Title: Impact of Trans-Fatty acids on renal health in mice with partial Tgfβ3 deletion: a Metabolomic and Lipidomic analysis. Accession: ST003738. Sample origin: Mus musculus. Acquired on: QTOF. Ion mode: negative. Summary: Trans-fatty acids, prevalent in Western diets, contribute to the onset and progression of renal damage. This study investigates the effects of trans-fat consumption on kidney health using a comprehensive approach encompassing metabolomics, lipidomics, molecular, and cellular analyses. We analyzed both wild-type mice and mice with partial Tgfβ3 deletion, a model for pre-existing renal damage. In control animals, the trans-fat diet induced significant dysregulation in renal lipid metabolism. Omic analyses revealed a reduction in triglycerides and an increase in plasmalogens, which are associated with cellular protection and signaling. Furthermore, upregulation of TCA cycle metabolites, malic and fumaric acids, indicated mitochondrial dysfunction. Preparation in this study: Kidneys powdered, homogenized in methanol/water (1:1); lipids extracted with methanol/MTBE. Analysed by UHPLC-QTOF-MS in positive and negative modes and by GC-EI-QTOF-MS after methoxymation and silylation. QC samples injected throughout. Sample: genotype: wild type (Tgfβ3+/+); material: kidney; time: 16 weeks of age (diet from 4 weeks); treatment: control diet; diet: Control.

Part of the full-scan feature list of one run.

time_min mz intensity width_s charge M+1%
2.63 552.204 1.8e3 8 1 35
2.65 281.969 1.3e3 11 - -
2.67 614.345 2.0e3 9 1 33
2.68 256.934 1.5e3 130 - -
2.70 417.211 1.9e3 18 - -
2.70 502.294 1.0e3 9 - -
2.72 409.236 2.5e3 17 1 28
2.72 640.255 2.4e3 12 1 44
2.72 671.275 1.4e3 14 - -
2.73 685.255 3.0e3 11 1 48
2.73 592.300 2.9e3 13 1 31
2.73 606.318 1.3e3 12 - -
2.73 256.012 1.1e3 127 - -
2.75 367.232 1.2e3 30 - -
2.77 230.956 1.3e3 83 - -
2.77 221.972 1.1e3 18 - -
2.77 152.995 1.1e3 69 - -
2.78 497.272 3.8e3 20 1 22
2.80 983.993 1.9e3 510 1 24
2.82 336.865 1.1e3 29 - -
2.83 526.294 2.4e3 8 1 35
2.85 546.193 3.2e3 16 - -
2.87 447.275 1.9e3 5 1 32
2.87 244.975 1.2e3 22 - -
2.90 498.192 3.7e3 7 1 32
2.90 235.925 1.8e3 53 - -
2.92 522.192 2.7e3 8 1 34
2.92 423.275 1.3e3 7 - -
2.92 123.005 1.2e3 156 - -
2.93 310.985 1.1e3 10 - -
2.93 182.897 1.1e3 156 - -
2.93 222.982 1.0e3 53 - -
2.93 299.026 1.0e3 105 - -
2.95 281.249 3.3e3 9 1 23
2.95 297.243 2.1e3 8 - -
2.95 225.003 1.2e3 338 - -
2.97 578.218 2.0e3 8 1 34
2.97 269.212 1.8e3 7 - -
2.97 158.987 1.6e3 10 - -
2.98 546.282 2.4e3 9 - -
2.98 623.218 1.3e3 9 - -
3.00 271.228 3.0e3 11 - -
3.02 547.195 1.1e3 15 - -
3.07 235.925 2.1e3 14 - -
3.07 158.990 1.7e3 8 - -
3.08 294.183 1.0e3 57 - -
3.10 221.972 1.2e3 22 - -
3.12 506.326 2.2e3 13 - -
3.12 108.989 2.2e3 189 - -
3.13 522.284 3.2e3 22 - -
3.13 100.952 2.0e3 325 - -
3.17 466.295 1.8e3 7 - -
3.17 424.256 1.4e3 16 - -
3.17 528.311 1.1e3 9 - -
3.18 158.986 1.7e3 27 - -
3.18 477.068 1.2e3 138 - -
3.20 99.945 1.1e3 16 - -
3.23 474.193 2.5e3 9 1 25
3.23 365.237 2.1e3 8 - -
3.23 129.976 1.1e3 93 - -
3.27 244.975 1.3e3 23 - -
3.28 417.241 1.2e3 14 - -
3.32 256.954 1.4e3 117 - -
3.33 432.279 1.7e3 8 - -
3.35 211.021 1.7e3 230 - -
3.35 554.347 1.4e3 16 1 32
3.37 229.010 1.2e3 19 - -
3.37 336.862 1.2e3 15 - -
3.38 295.228 1.3e3 11 - -
3.38 327.034 1.0e3 60 - -
3.40 389.193 1.4e3 9 - -
3.40 430.167 1.1e3 19 - -
3.42 118.942 1.2e3 43 - -
3.43 399.148 1.5e3 14 - -
3.45 474.192 2.3e3 9 1 33
3.45 297.244 1.7e3 13 - -
3.45 94.917 1.5e3 21 - -
3.45 253.218 1.3e3 21 - -
3.45 409.263 1.3e3 7 - -
3.45 207.921 1.0e3 136 - -
3.47 152.979 2.4e3 372 - -
3.48 283.008 1.1e3 47 - -
3.50 235.925 1.7e3 24 - -
3.50 466.330 1.5e3 19 - -
3.57 176.951 1.4e3 20 - -
3.57 122.976 1.3e3 141 - -
3.58 158.989 1.6e3 9 - -
3.60 511.305 1.7e3 9 - -
3.60 336.859 1.1e3 12 - -
3.63 569.366 2.2e3 11 - -
3.63 150.915 1.4e3 51 - -
3.63 221.970 1.3e3 26 - -
3.63 278.986 1.2e3 21 - -
3.63 78.959 1.1e3 4 - -
3.65 184.950 1.7e3 327 - -
3.65 490.180 1.7e3 7 - -
3.65 176.953 1.0e3 11 - -
3.67 262.860 1.5e3 170 - -
3.67 471.255 1.3e3 8 - -
3.77 195.913 1.1e3 191 - -
